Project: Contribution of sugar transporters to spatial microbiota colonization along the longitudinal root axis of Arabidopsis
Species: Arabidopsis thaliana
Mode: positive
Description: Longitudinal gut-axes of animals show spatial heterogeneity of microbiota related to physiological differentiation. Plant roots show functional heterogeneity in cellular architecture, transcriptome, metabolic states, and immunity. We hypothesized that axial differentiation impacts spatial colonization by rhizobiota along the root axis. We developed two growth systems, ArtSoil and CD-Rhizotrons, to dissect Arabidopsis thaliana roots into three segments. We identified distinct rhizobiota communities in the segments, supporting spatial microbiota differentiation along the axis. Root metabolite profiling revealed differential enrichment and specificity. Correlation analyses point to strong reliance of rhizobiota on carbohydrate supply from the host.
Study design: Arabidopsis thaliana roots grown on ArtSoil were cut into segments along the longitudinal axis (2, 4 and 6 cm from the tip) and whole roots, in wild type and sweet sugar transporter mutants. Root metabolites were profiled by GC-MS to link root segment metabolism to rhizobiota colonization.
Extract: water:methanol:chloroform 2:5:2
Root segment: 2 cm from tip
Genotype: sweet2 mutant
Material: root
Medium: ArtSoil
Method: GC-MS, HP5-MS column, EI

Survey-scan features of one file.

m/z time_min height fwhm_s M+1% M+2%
379.1 13.52 1.9e3 2 35 -
394.2 13.52 1.5e4 2 41 22
189.0 13.52 1.2e4 2 - -
393.2 13.52 5.2e3 2 - -
322.1 13.52 3.9e3 2 29 22
511.3 13.52 3.5e3 2 51 -
192.0 13.52 2.1e3 2 - -
421.1 13.52 2.2e3 2 - -
266.0 13.53 1.9e3 2 - -
285.0 13.53 1.5e3 2 - -
315.1 13.53 8.6e3 1 27 -
445.1 13.53 6.4e3 2 36 22
370.1 13.53 5.5e3 1 32 17
256.0 13.53 3.5e3 2 - -
328.0 13.53 2.4e3 2 - -
225.0 13.53 1.7e3 4 - -
387.1 13.53 3.3e3 2 37 -
341.0 13.53 2.8e3 3 - -
373.1 13.53 2.2e3 2 - -
389.1 13.53 1.7e3 1 33 -
314.0 13.54 1.7e3 4 - -
121.0 13.55 1.7e3 3 - -
68.0 13.56 1.7e3 2 - -
302.2 13.56 1.4e4 2 - -
113.1 13.56 1.3e4 2 - -
84.0 13.56 1.2e4 2 - -
144.1 13.56 1.2e4 2 - -
291.1 13.56 1.1e4 2 - -
102.0 13.56 7.8e3 2 - -
174.1 13.56 6.7e3 2 - -
183.0 13.56 6.6e3 2 - -
98.0 13.56 6.4e3 2 - -
303.1 13.56 6.2e3 2 - -
259.1 13.56 6.1e3 2 - -
213.1 13.56 5.5e3 2 - -
200.1 13.56 5.3e3 2 - -
99.1 13.56 5.1e3 2 - -
141.1 13.56 5.1e3 2 - -
135.0 13.56 4.9e3 2 - -
329.1 13.56 4.2e3 2 - -
160.0 13.56 4.1e3 2 - -
212.1 13.56 3.8e3 2 - -
175.0 13.56 3.2e3 3 - -
105.0 13.56 2.8e3 6 - -
186.0 13.56 2.7e3 2 - -
82.0 13.56 2.6e3 2 - -
184.0 13.56 2.5e3 2 - -
91.0 13.56 2.4e3 2 - -
260.0 13.56 2.1e3 2 - -
96.0 13.56 1.9e3 3 - -
165.8 13.56 1.9e3 2 - -
88.0 13.56 1.8e3 2 - -
107.0 13.56 1.6e3 3 - -
258.1 13.56 1.5e4 2 - -
231.1 13.56 1.4e4 2 - -
112.1 13.56 1.3e4 2 - -
172.0 13.56 1.3e4 2 - -
173.1 13.56 1.3e4 2 - -
243.1 13.56 1.1e4 2 - -
221.0 13.56 1.1e4 2 24 21
211.1 13.56 9.3e3 3 - -
134.0 13.56 9.0e3 2 - -
220.1 13.56 8.8e3 2 - -
202.1 13.56 8.3e3 2 - -
345.2 13.56 8.0e3 2 - -
61.0 13.56 7.9e3 2 - -
86.0 13.56 7.1e3 2 - -
70.0 13.56 6.5e3 2 - -
167.0 13.56 6.3e3 2 - -
214.0 13.56 6.1e3 2 - -
85.1 13.56 5.3e3 2 - -
153.1 13.56 5.1e3 2 - -
118.0 13.56 4.9e3 2 - -
190.0 13.56 4.8e3 2 - -
317.1 13.56 4.6e3 2 - -
119.0 13.56 4.5e3 2 - -
90.0 13.56 4.4e3 2 - -
89.0 13.56 3.7e3 4 - -
162.0 13.56 3.6e3 2 - -
87.0 13.56 3.6e3 3 - -
71.1 13.56 3.4e3 4 - -
187.0 13.56 3.2e3 2 - -
241.0 13.56 3.2e3 2 - -
240.0 13.56 3.1e3 1 - -
176.1 13.56 3.0e3 1 - -
151.0 13.56 3.0e3 2 - -
304.1 13.56 2.9e3 2 - -
161.0 13.56 2.9e3 2 - -
239.0 13.56 2.8e3 2 - -
168.0 13.56 2.6e3 2 - -
271.1 13.56 2.6e3 2 - -
201.0 13.56 2.5e3 2 - -
170.0 13.56 2.2e3 2 - -
110.0 13.56 2.1e3 2 - -
182.0 13.56 2.0e3 2 - -
343.1 13.56 1.9e3 2 - -
242.1 13.56 1.8e3 2 - -
111.0 13.56 1.8e3 3 - -
276.0 13.56 1.8e3 2 - -
93.0 13.56 1.7e3 3 - -
138.0 13.56 1.5e3 2 - -
143.0 13.57 7.7e3 2 - -
215.0 13.57 4.0e3 2 - -
346.2 13.57 4.0e3 2 - -
163.0 13.57 3.9e3 2 - -
255.1 13.57 3.3e3 3 - -
185.0 13.57 2.6e3 3 - -
330.1 13.57 2.6e3 2 - -
81.0 13.57 2.3e3 3 - -
226.1 13.57 2.2e3 2 - -
66.9 13.57 2.2e3 7 - -
332.1 13.57 2.0e3 2 - -
125.0 13.57 1.6e3 2 - -
93.9 13.57 1.6e3 2 - -
177.0 13.57 2.1e3 3 - -
169.0 13.57 6.2e3 2 - -
318.1 13.57 3.1e3 2 - -
331.1 13.58 4.3e3 3 - -
253.0 13.59 6.2e3 2 26 -
309.1 13.59 3.1e3 2 27 14
307.1 13.62 6.7e3 2 28 -
277.1 13.62 3.5e3 2 - -
146.1 13.62 3.1e3 2 - -
333.1 13.63 6.1e3 2 32 16
247.1 13.64 7.4e3 2 28 12
186.0 13.64 1.8e3 2 - -
161.1 13.65 2.0e3 2 - -
332.1 13.67 2.1e3 2 - -
204.1 13.68 5.9e3 3 - -
153.0 13.68 1.7e3 2 - -
317.2 13.68 1.1e4 2 30 16
152.1 13.68 4.3e3 2 - -
135.0 13.68 2.4e3 2 - -
202.0 13.68 2.3e3 2 - -
185.0 13.68 1.9e3 2 - -
199.0 13.68 1.8e3 2 - -
183.0 13.68 1.7e3 2 - -
111.0 13.68 1.7e3 2 - -
221.0 13.69 7.8e3 2 17 -
201.1 13.69 7.1e3 2 - -
251.0 13.69 5.1e3 2 - -
104.0 13.69 2.7e3 2 - -
310.1 13.69 2.3e3 1 30 17
193.0 13.69 1.9e3 2 - -
252.0 13.69 1.8e3 1 - -
107.0 13.69 1.8e3 2 - -
151.0 13.69 1.7e3 2 - -
146.1 13.69 2.9e3 4 - -
97.0 13.69 2.6e3 3 - -
140.0 13.69 2.6e3 2 - -
220.1 13.69 2.0e3 2 - -
257.1 13.69 4.0e3 3 - -
188.0 13.70 3.0e3 2 - -
174.0 13.73 2.5e3 2 - -
276.1 13.74 3.6e3 2 - -
305.1 13.75 3.5e3 2 34 -
277.1 13.75 3.0e3 2 - -
205.1 13.75 3.9e3 2 - -
189.0 13.75 3.6e3 2 - -
307.1 13.75 4.0e3 2 - -
333.1 13.75 3.6e3 2 28 -
107.0 13.81 1.8e3 3 - -
77.0 13.82 1.3e4 3 - -
121.0 13.82 1.1e4 2 11 -
120.0 13.82 1.0e4 2 - -
91.0 13.82 3.8e3 3 - -
65.0 13.82 2.3e3 2 - -
214.1 13.83 1.3e4 2 17 -
93.0 13.83 3.3e3 2 - -
94.0 13.83 2.6e3 2 - -
119.0 13.83 2.0e3 3 - -
228.1 13.84 2.1e3 2 - -
216.0 13.84 2.0e3 2 - -
128.0 13.84 1.5e4 2 - -
133.0 13.84 8.1e3 3 - -
156.0 13.84 3.3e3 5 - -
82.0 13.84 2.2e3 2 - -
227.0 13.84 1.7e3 4 - -
307.1 13.84 1.6e3 2 35 23
258.1 13.85 8.9e3 2 26 14
172.1 13.85 5.0e3 2 - -
115.0 13.85 3.8e3 2 - -
218.0 13.85 3.5e3 2 - -
191.0 13.85 3.4e3 4 - -
116.0 13.85 2.7e3 3 - -
346.1 13.85 2.3e3 2 34 22
154.1 13.85 2.2e3 2 - -
186.0 13.85 2.2e3 2 - -
451.2 13.85 2.2e3 2 43 20
68.0 13.85 1.8e3 2 - -
272.1 13.85 1.5e3 2 - -
244.1 13.85 1.3e4 2 26 16
302.1 13.85 5.3e3 3 32 22
129.0 13.85 5.2e3 2 - -
276.1 13.85 3.1e3 3 31 20
146.1 13.85 3.1e3 3 - -
219.1 13.85 2.5e3 2 - -
89.0 13.85 2.5e3 4 - -
392.2 13.85 7.0e3 3 43 17
255.1 13.87 2.8e3 2 - -
